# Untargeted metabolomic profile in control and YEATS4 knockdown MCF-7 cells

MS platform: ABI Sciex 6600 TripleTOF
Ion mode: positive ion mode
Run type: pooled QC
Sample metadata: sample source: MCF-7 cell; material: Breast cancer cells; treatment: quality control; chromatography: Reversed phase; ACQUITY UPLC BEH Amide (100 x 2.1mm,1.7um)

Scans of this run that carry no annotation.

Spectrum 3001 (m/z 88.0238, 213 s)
peak_mz	Abund (%)
42.0287	21
43.0166	25
44.0487	25
44.9835	21
46.0664	25
47.9734	21
48.9537	25
57.9891	50
58.9973	100
60.0240	25
61.0079	25
67.9907	25
70.0667	25
71.0619	50

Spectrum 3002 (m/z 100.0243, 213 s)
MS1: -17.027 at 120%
peak_mz	Abund (%)
41.0307	50
42.0524	50
43.0222	50
44.0132	50
45.9787	43
47.9053	43
54.9843	50
56.0524	100
57.9902	100
58.9962	100
60.0566	50
67.0426	100
68.0116	50
82.0643	50

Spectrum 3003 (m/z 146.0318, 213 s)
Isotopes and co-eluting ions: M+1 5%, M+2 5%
peak_mz	Abund (%)
57.9869	9
58.9962	100
86.9932	6
100.0234	49

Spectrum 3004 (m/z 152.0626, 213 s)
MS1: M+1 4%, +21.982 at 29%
peak_mz	Abund (%)
43.0296	6
55.0302	7
82.0402	7
107.0378	5
110.0378	54
135.0347	100
152.0604	14

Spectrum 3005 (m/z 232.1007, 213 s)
peak_mz	Abund (%)
43.0185	6
45.0429	6
55.0323	6
82.0414	11
95.0891	6
109.0537	6
110.0392	41
134.0484	6
135.0347	100
152.0656	8
202.1094	6

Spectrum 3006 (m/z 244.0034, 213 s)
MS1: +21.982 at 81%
peak_mz	Abund (%)
53.0406	18
62.9663	18
76.0255	18
83.0028	54
83.9774	18
85.0148	18
98.0973	18
98.9804	36
99.0853	18
101.0125	100
101.9540	36
111.0099	36
112.0072	18
118.0906	18

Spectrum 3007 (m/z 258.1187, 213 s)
peak_mz	Abund (%)
60.0828	12
69.0739	5
85.0303	100
98.9790	51
126.0694	47

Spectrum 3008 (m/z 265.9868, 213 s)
peak_mz	Abund (%)
82.0312	7
98.9790	6
126.0694	7
136.0638	100
137.0673	39
148.0630	35
150.0585	11
152.0622	7
177.0696	7
178.0733	6
179.0837	10

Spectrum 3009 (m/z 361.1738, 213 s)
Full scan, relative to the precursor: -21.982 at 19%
peak_mz	Abund (%)
111.0662	5
136.0638	10
137.0689	5
148.0665	10
172.9460	5
174.0418	100
178.0696	5
210.1231	10
214.9604	5
231.0271	5
240.9926	19
242.0978	5
248.1021	5
259.9753	5

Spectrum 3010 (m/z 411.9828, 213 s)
peak_mz	Abund (%)
54.0071	33
57.9206	33
70.0502	33
126.0031	33
130.8798	33
143.1235	33
144.0632	67
166.0612	33
171.0733	33
174.0474	33
269.9535	100
305.9757	100
340.9340	67
351.9568	67

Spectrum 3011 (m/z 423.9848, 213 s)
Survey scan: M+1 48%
peak_mz	Abund (%)
52.0585	33
73.0806	33
104.1008	33
105.0033	33
143.0781	33
180.9788	33
208.9067	33
210.0111	33
253.0988	33
256.9500	33
265.9942	67
269.9443	33
283.9998	33
341.9702	100

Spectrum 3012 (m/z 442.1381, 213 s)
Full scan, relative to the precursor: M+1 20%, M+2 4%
peak_mz	Abund (%)
114.0932	6
136.0638	6
159.0343	81
174.0437	100
175.0445	6
214.9646	6
253.7476	6
256.9861	6
291.0847	21

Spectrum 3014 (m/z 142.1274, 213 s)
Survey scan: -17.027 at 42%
peak_mz	Abund (%)
41.9650	43
44.0132	50
55.0594	50
56.9832	100
65.0406	50
71.0643	50
71.9520	50
79.0361	50
80.0438	50
81.0477	100
83.0002	50
97.0977	50
100.9815	50
103.0439	50

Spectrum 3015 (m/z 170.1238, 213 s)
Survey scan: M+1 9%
peak_mz	Abund (%)
41.0370	12
43.0544	24
44.0142	53
55.0552	100
56.9662	12
57.0734	18
67.0588	12
69.0435	12
79.0585	30
81.0718	36
83.0860	76
86.0611	24
107.0887	18
110.0732	18

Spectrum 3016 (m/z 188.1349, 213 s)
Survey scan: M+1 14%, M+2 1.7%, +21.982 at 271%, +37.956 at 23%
peak_mz	Abund (%)
41.0397	9
43.0203	9
55.0552	100
57.0702	27
67.0588	15
72.0820	21
79.0560	40
81.0705	17
83.0873	70
93.0744	11
97.1060	58
100.1148	23
107.0887	24
125.0992	15

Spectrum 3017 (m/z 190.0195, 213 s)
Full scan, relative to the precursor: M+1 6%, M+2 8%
peak_mz	Abund (%)
55.0615	25
56.0482	25
57.0713	50
69.0727	25
72.0820	25
79.0585	75
82.0491	25
83.0873	100
91.0598	25
93.0636	25
95.0782	25
97.1019	50
155.0628	50
172.0729	50

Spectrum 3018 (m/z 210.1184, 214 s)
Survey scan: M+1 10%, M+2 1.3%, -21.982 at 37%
peak_mz	Abund (%)
42.0351	9
44.0515	4
59.0610	100
70.0667	7
88.0858	4
106.0890	9
168.0556	4

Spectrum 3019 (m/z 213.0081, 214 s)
peak_mz	Abund (%)
56.9620	50
59.0459	50
60.0468	50
65.0452	50
68.0150	50
72.9473	50
96.0811	100
97.0659	50
98.9790	50
101.8717	50
112.9193	50
125.9006	50
130.9345	100
134.0598	50

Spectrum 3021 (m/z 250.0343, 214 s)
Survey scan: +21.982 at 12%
peak_mz	Abund (%)
42.9706	16
46.0616	16
73.9916	16
82.9848	16
92.9863	16
98.9790	33
99.1077	16
101.0549	16
102.0136	33
110.0466	16
114.9956	16
124.0123	33
152.0604	66
190.0126	100

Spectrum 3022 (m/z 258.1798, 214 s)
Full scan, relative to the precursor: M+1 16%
peak_mz	Abund (%)
60.0849	8
69.0715	9
85.0303	100
97.0659	6
98.9776	71
99.9812	8
126.0709	33

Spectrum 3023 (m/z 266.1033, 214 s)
peak_mz	Abund (%)
45.0354	5
101.0252	5
136.0655	100
137.0673	30
148.0647	19
149.0668	5
150.0534	8
179.0819	5

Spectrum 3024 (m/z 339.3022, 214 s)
peak_mz	Abund (%)
98.9790	41
136.0655	5
152.0639	11
214.9604	5
256.9770	100
274.9874	8

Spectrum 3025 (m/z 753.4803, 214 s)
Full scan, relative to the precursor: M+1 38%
peak_mz	Abund (%)
71.9401	10
133.0545	10
149.0051	10
152.0622	10
184.0851	29
216.1510	10
230.0988	10
233.2733	10
256.9748	68
274.9944	10
296.1877	20
666.4539	20
675.5220	20
753.4758	100

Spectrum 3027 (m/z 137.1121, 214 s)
peak_mz	Abund (%)
40.0206	8
42.0342	8
44.9392	8
55.0322	23
64.9590	8
67.0299	30
79.0572	8
82.0426	38
93.0363	15
94.0667	30
110.0421	100
119.0362	58
120.0411	30
122.0884	15

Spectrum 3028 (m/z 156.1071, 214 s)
peak_mz	Abund (%)
41.0370	25
42.0351	50
44.0533	50
56.0524	50
56.9704	50
58.0725	25
66.0303	25
67.0610	25
68.0521	25
70.0654	25
70.9552	25
93.0431	50
108.0842	50
110.0745	100

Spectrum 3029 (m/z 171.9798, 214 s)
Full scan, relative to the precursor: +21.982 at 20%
peak_mz	Abund (%)
59.0382	50
60.0816	50
67.0541	100
67.9339	50
72.9460	50
81.0299	50
84.0430	50
117.0573	50
117.9683	43
118.9503	43
121.1198	43
127.0241	50
129.0149	50
155.0574	100

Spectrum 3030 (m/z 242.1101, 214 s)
peak_mz	Abund (%)
54.9874	7
82.0694	11
83.0001	7
98.9761	87
99.9797	60
101.9539	7
110.0657	100
159.9144	7
224.0925	11

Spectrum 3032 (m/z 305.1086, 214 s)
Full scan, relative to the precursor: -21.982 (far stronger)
peak_mz	Abund (%)
136.0653	100
155.1397	6
176.0628	6
178.0769	6
199.0500	6
288.0878	6

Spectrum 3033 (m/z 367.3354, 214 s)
peak_mz	Abund (%)
59.0620	100
84.0804	25
97.1059	25
115.1010	25
120.0857	25
121.1043	50
152.0603	25
171.0272	25
174.9904	25
176.1486	75
190.0880	25
221.0983	25
235.0214	50
244.1618	50

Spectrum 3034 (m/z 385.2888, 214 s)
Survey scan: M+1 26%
peak_mz	Abund (%)
67.0541	50
81.0730	50
103.8786	50
117.0664	50
130.0883	50
135.0639	50
136.0588	50
156.1302	50
237.9498	50
240.9858	50
250.9767	50
253.9511	50
261.1524	50
295.2086	100

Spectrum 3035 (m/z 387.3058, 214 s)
peak_mz	Abund (%)
87.0744	20
91.0597	40
94.0367	20
110.0937	20
122.0278	20
129.1107	20
136.0686	100
137.0688	40
144.1052	40
158.9402	20
173.2157	20
178.0807	20
247.1022	60
369.0865	40

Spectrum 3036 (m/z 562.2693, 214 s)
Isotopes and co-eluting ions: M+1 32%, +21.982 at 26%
peak_mz	Abund (%)
97.8635	16
118.0676	16
136.0735	16
147.9312	16
151.0413	16
152.2007	16
168.0154	16
176.1654	16
180.9597	16
223.9831	16
234.0335	16
240.2489	16
457.2235	97
475.2295	100

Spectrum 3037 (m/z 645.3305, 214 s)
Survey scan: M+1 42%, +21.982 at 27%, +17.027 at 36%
peak_mz	Abund (%)
62.0662	20
67.0403	20
81.0742	20
96.0976	20
141.8367	20
148.0988	20
155.0137	40
367.3256	40
368.3364	40
385.2930	100
397.7477	40
475.2357	40
617.3260	40
645.3264	60

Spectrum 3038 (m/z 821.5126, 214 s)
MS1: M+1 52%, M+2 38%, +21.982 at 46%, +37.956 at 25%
peak_mz	Abund (%)
58.0854	25
165.1802	25
216.7566	25
239.8244	25
246.7334	25
291.3434	25
308.8707	25
322.7964	25
385.2957	25
400.9438	25
403.3506	25
406.8637	25
435.2476	50
821.5174	100

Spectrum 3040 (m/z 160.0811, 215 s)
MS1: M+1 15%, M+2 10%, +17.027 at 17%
peak_mz	Abund (%)
55.0562	16
58.0693	8
68.0521	8
69.0563	8
83.0513	16
99.9783	16
105.0752	16
114.0420	16
115.0588	100
117.0588	45
132.0818	24
133.0754	16
142.0711	16
143.0830	16

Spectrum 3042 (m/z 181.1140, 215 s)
peak_mz	Abund (%)
54.9874	8
71.9531	4
98.9775	100

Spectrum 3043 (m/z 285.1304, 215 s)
peak_mz	Abund (%)
54.9895	6
71.9555	12
98.9789	100
136.0637	36
137.0721	35
158.0909	6
184.9478	6
225.9815	6
268.0999	6

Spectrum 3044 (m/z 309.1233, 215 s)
peak_mz	Abund (%)
40.9614	25
42.0378	12
51.9763	25
59.0631	72
91.0758	12
98.9761	25
110.8692	12
122.0682	12
123.0811	12
136.0670	100
137.0704	12
142.0058	12
170.0691	25
173.0160	25

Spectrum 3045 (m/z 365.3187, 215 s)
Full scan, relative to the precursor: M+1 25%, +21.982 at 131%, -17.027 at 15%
peak_mz	Abund (%)
81.0666	50
98.0694	50
109.0888	50
115.0272	50
154.0231	100
188.9870	50
202.0772	50
228.0884	50
232.9920	50
274.9825	50
291.9506	50
295.2641	50
322.3143	50
325.3415	50

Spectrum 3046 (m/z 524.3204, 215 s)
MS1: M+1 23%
peak_mz	Abund (%)
106.0513	4
155.0172	5
265.2656	5
339.3034	100

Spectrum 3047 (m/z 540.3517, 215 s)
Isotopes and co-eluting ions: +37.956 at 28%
peak_mz	Abund (%)
88.0409	7
265.2701	7
339.3008	100
341.3048	7
355.3446	7
480.9944	7

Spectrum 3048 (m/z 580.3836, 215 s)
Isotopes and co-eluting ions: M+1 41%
peak_mz	Abund (%)
78.9423	25
83.9644	25
88.0396	50
97.0436	25
106.0513	25
111.1194	25
155.0102	25
163.1239	25
179.1268	25
184.0754	50
188.8093	25
218.2572	25
321.3311	75
395.3717	100

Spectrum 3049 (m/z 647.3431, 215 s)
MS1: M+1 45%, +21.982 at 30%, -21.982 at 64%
peak_mz	Abund (%)
52.0301	33
133.1354	33
173.7970	33
184.0811	67
219.0572	33
250.0892	33
254.2602	33
279.9547	33
313.0067	33
345.7015	33
354.0371	33
387.2983	67
496.9767	100
587.0146	67

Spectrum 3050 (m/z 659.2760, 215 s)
peak_mz	Abund (%)
105.0507	25
106.0397	25
129.1714	25
159.1014	25
162.1525	25
173.0345	25
186.2152	25
200.7787	25
204.0137	25
244.8606	25
259.9546	25
479.2053	100
647.4524	75
659.2817	75

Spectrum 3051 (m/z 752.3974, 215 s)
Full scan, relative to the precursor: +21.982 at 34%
peak_mz	Abund (%)
76.9447	15
119.0101	15
139.0851	15
184.0811	30
185.0816	15
201.7956	15
214.1245	15
232.1882	15
234.9288	15
321.1346	45
434.2366	60
533.3021	100
674.4770	30
734.4053	45

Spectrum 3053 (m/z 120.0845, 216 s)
peak_mz	Abund (%)
45.0353	40
50.0194	20
53.9543	20
55.9451	20
58.0661	100
59.0750	40
65.0281	20
65.9881	20
76.0781	20
77.0397	80
84.0843	20
91.0571	40
93.0648	20
102.0930	40

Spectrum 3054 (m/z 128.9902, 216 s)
peak_mz	Abund (%)
41.0406	10
42.0351	21
44.0505	21
51.9146	10
56.0492	42
56.9683	87
57.9195	21
59.0609	10
68.0509	10
70.0643	21
81.0464	21
82.0541	52
83.0629	42
84.0843	100

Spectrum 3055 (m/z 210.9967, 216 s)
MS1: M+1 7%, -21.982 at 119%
peak_mz	Abund (%)
56.9651	100
60.0566	6
100.9927	82
128.9878	23

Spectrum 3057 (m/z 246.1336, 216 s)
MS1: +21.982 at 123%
peak_mz	Abund (%)
42.0351	8
59.0609	45
60.0827	7
85.0302	63
115.0574	9
117.0665	10
118.0691	30
130.0674	24
142.0678	8
144.0850	29
146.0655	100
159.0961	9
170.0674	37
188.0782	48

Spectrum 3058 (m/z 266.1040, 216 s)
peak_mz	Abund (%)
45.0334	5
71.0180	5
82.0299	13
83.0347	8
85.0289	13
121.0518	5
136.0654	100
137.0688	26
146.0689	5
148.0663	28
150.0584	7
177.0676	5
178.0788	8
179.0817	8

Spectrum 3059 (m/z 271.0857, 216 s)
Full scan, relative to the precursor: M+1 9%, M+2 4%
peak_mz	Abund (%)
100.9927	8
128.9894	19
134.0646	28
149.0787	8
150.0601	18
152.0759	100
163.0934	4
175.0908	9
176.1002	25
219.0843	18
220.0944	9
227.0920	5
237.0922	5

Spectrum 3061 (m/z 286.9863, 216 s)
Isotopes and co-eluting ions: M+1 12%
peak_mz	Abund (%)
136.0654	100
137.0672	5
138.0661	5
148.0629	5
152.0655	11
154.9437	7
192.0598	5
196.9518	5
198.9628	5
214.9623	14

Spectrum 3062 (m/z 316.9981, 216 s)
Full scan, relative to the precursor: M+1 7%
peak_mz	Abund (%)
43.0415	7
46.0597	7
119.0853	14
136.0637	14
147.0864	35
154.9420	28
156.9620	21
184.9498	68
198.9628	100
210.9651	21
226.9692	61
238.9590	21
244.9816	14
256.9723	14

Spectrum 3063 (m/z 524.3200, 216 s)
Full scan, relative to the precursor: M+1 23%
peak_mz	Abund (%)
88.0409	11
106.0556	4
339.3061	100
352.2967	7

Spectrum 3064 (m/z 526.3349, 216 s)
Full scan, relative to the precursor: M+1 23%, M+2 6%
peak_mz	Abund (%)
60.0446	5
88.0409	20
106.0527	16
155.0119	15
173.0290	5
267.2768	7
339.2957	30
341.3179	100
354.3149	9
421.2822	12

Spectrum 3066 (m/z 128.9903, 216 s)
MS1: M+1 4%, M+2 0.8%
peak_mz	Abund (%)
42.0360	15
44.9486	15
56.0471	15
56.9641	100
60.9036	15
67.0529	15
70.0643	29
71.0524	15
81.0464	29
82.0541	98
83.0629	44
84.0804	73
99.9250	15
111.0602	15

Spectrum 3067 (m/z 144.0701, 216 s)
peak_mz	Abund (%)
41.0388	4
42.0360	8
43.0185	59
43.9563	4
56.0513	100
57.0362	66
58.0661	4
70.0666	36
74.0629	17
80.9124	4
84.0443	6
98.0639	39
102.0575	6
102.9696	4

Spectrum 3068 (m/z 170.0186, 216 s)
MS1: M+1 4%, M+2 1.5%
peak_mz	Abund (%)
56.9651	100
100.9927	6
124.0889	6

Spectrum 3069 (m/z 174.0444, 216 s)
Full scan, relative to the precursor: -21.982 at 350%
peak_mz	Abund (%)
56.9673	67
58.0650	67
60.9574	67
83.9954	33
86.0558	67
92.0575	67
95.0726	33
96.0439	33
96.9246	33
97.0630	33
98.0583	33
108.0565	33
110.0539	33
130.0674	100

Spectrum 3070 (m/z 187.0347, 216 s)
peak_mz	Abund (%)
42.0378	13
44.0496	13
55.9314	13
56.0482	25
56.9651	100
58.9940	13
60.9639	13
67.0518	13
72.0497	13
73.0024	13
81.0489	13
88.0251	25
100.9955	25
170.0747	38

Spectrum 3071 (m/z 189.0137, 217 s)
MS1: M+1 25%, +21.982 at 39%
peak_mz	Abund (%)
54.9864	17
56.9662	22
71.9531	7
84.0817	10
98.1014	7
98.9789	100

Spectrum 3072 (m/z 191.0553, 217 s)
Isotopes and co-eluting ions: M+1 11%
peak_mz	Abund (%)
44.0505	9
58.9951	10
76.0242	7
88.0238	100

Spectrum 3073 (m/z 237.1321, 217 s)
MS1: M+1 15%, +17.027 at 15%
peak_mz	Abund (%)
44.0505	20
57.0691	6
76.0242	6
86.0975	6
88.0225	12
103.0538	6
108.0448	6
120.0842	100
125.0740	62
137.0293	6
166.0918	21
174.1251	9

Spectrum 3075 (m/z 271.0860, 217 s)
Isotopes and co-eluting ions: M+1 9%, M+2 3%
peak_mz	Abund (%)
100.9927	10
128.9894	22
134.0630	30
136.0801	6
140.0748	6
149.0736	9
150.0601	18
152.0759	100
163.0899	5
166.0791	5
175.0908	12
176.0964	22
219.0864	17
220.0923	6

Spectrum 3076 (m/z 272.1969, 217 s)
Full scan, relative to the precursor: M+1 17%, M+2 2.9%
peak_mz	Abund (%)
60.0816	7
83.0885	14
85.0302	100
111.0839	5
128.9894	8
134.0646	7
135.0639	4
152.0759	13
153.0793	15
176.1002	6
177.1087	6
213.1201	8
220.0860	5
272.1931	5

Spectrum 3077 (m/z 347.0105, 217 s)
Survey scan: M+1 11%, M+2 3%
peak_mz	Abund (%)
85.0315	50
112.9282	6
135.0705	12
143.1250	12
156.9603	17
175.9435	12
184.9498	84
197.9689	12
202.9612	12
211.9604	12
213.1201	12
238.9655	40
256.9723	100
274.9825	29

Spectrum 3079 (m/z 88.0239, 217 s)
peak_mz	Abund (%)
43.0203	50
44.0486	43
44.9100	43
45.9891	43
47.0492	43
49.0333	43
52.0230	43
56.0513	43
57.9944	43
58.9972	100
60.9771	43
63.0198	43
67.0644	50
86.0114	50

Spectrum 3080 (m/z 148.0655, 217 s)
peak_mz	Abund (%)
42.0332	36
44.0523	36
56.0397	18
58.9972	100
60.0478	18
60.9946	36
66.0326	18
84.0481	18
85.0146	36
86.9957	18
88.0132	18
105.0579	36
119.0653	36
120.0457	36

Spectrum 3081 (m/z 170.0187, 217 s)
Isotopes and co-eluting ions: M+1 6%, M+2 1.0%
peak_mz	Abund (%)
56.9651	100
100.9926	11

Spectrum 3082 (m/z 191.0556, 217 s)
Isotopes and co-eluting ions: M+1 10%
peak_mz	Abund (%)
56.9651	6
58.9983	11
76.0242	12
88.0238	100

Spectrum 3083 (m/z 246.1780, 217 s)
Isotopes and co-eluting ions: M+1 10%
peak_mz	Abund (%)
85.0315	100

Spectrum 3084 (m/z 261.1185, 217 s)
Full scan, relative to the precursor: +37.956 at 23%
peak_mz	Abund (%)
44.0514	6
60.0827	5
84.0469	5
85.0302	100
86.0610	7
88.0409	9
102.0603	21
188.0724	5

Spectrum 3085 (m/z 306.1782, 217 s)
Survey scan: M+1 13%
peak_mz	Abund (%)
44.0561	8
46.0663	40
58.9400	8
59.0674	8
60.0337	8
70.0313	8
86.0623	24
88.0435	16
96.9273	8
101.8929	8
102.0589	100
114.0570	24
148.0663	40
260.2402	16

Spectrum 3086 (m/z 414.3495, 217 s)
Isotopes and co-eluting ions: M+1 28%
peak_mz	Abund (%)
50.0383	40
84.0868	60
100.9587	20
116.0983	20
129.1075	60
130.0882	60
147.1170	100
174.9178	20
204.1522	20
229.1594	20
240.2359	20
242.1565	40
263.0681	20
268.2288	20

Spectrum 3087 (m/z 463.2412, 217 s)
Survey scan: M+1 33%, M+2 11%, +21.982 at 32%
peak_mz	Abund (%)
59.0631	11
86.0962	100
98.0624	22
146.0654	32
184.0830	22
185.1351	43
245.1289	22
259.1531	22
272.1698	32
287.1558	43
341.0270	22
342.0374	32
430.1171	22
444.9708	22

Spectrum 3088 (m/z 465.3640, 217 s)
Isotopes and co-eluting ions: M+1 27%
peak_mz	Abund (%)
86.0975	13
129.1075	5
184.0792	100
447.3516	5

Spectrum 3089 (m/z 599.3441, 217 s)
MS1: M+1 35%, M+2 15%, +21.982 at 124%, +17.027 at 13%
peak_mz	Abund (%)
184.0830	15
339.3008	100
479.9901	8

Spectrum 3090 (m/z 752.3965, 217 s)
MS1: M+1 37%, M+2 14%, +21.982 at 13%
peak_mz	Abund (%)
89.9900	20
96.9218	20
156.1443	20
159.0447	20
163.1652	20
168.1593	20
184.0754	20
197.2063	20
211.9869	20
339.2982	100
390.2827	40
434.2278	100
446.3445	40
533.2924	80

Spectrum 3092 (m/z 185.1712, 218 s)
peak_mz	Abund (%)
43.0212	9
58.0736	9
58.9832	17
67.0598	9
70.0713	9
72.0831	9
81.0730	17
82.9963	9
84.0031	9
95.0904	17
101.9965	9
102.9724	100
108.0360	9
123.1170	26

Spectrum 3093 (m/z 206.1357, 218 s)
peak_mz	Abund (%)
43.0203	23
44.0262	11
57.0712	23
68.9594	11
82.9988	100
88.0277	11
89.9380	11
111.0054	77
124.0278	45
132.0576	23
147.0488	23
149.0632	23
150.0704	99
160.0885	23

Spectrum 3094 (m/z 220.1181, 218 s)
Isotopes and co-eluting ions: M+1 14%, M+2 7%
peak_mz	Abund (%)
41.0388	21
44.0523	11
69.0703	32
82.9988	11
84.0198	11
86.0975	98
94.9821	11
130.0706	89
157.0782	100
159.0996	21
161.0734	21
167.0658	21
174.1158	21
185.0739	81

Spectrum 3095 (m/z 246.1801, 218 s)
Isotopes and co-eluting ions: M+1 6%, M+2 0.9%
peak_mz	Abund (%)
85.0315	100

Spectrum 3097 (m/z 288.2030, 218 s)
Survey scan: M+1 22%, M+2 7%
peak_mz	Abund (%)
56.9704	16
67.0414	8
69.0703	24
70.0690	16
72.0867	16
86.1001	100
100.9926	24
116.0710	24
118.0859	24
120.0873	16
128.9926	54
129.1043	24
175.1093	16
187.0388	16

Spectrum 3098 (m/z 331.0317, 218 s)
peak_mz	Abund (%)
61.0836	20
72.0831	20
86.0949	20
89.9900	20
98.9845	100
107.8768	20
128.9910	20
152.0655	20
156.1478	20
160.2059	20
161.9772	20
162.1758	20
168.9676	20
240.9945	60

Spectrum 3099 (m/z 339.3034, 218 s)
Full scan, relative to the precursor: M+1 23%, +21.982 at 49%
peak_mz	Abund (%)
41.0388	40
43.0572	40
55.0552	60
57.0341	80
59.0631	60
67.0529	60
69.0714	80
71.0891	40
81.0768	40
83.0897	100
95.0890	60
97.1031	40
203.9715	60
238.0083	60

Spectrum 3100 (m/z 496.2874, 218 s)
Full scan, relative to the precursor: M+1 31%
peak_mz	Abund (%)
88.0422	7
121.1012	7
135.1211	7
237.2328	7
310.3148	7
311.2711	100

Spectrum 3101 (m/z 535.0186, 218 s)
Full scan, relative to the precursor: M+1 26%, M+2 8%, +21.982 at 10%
peak_mz	Abund (%)
103.9889	6
182.9445	6
184.2394	6
221.8931	6
253.2595	6
258.8885	6
264.7393	6
267.1044	6
311.2662	34
384.9592	30
402.9752	12
444.9738	18
461.8509	12
474.9967	100

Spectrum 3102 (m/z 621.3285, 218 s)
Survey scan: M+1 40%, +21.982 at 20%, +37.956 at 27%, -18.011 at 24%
peak_mz	Abund (%)
77.0767	16
81.0755	16
112.9879	16
131.0888	32
155.0171	16
156.1443	16
173.9675	16
203.1454	16
251.0724	16
265.0184	16
269.2401	32
283.0340	97
361.2795	100
448.1961	32

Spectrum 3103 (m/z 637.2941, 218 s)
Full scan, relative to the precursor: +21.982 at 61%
peak_mz	Abund (%)
48.0123	6
194.1395	6
202.0512	6
213.2390	6
280.9879	6
283.0293	12
339.3033	12
343.1455	6
361.2955	12
451.2122	6
457.2265	18
475.2325	6
493.2117	6
637.2902	100

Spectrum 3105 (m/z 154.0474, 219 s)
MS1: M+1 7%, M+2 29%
peak_mz	Abund (%)
42.0360	5
65.0416	7
91.0570	87
102.0503	19
104.0576	7
117.0602	10
118.0690	89
119.0775	100
154.0457	8

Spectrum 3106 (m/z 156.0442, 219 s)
peak_mz	Abund (%)
65.0416	5
68.0520	10
70.0666	8
82.0553	5
83.0615	20
91.0583	31
92.0655	5
93.0458	13
95.0615	5
102.0489	5
110.0744	22
117.0618	19
118.0690	95
119.0760	100
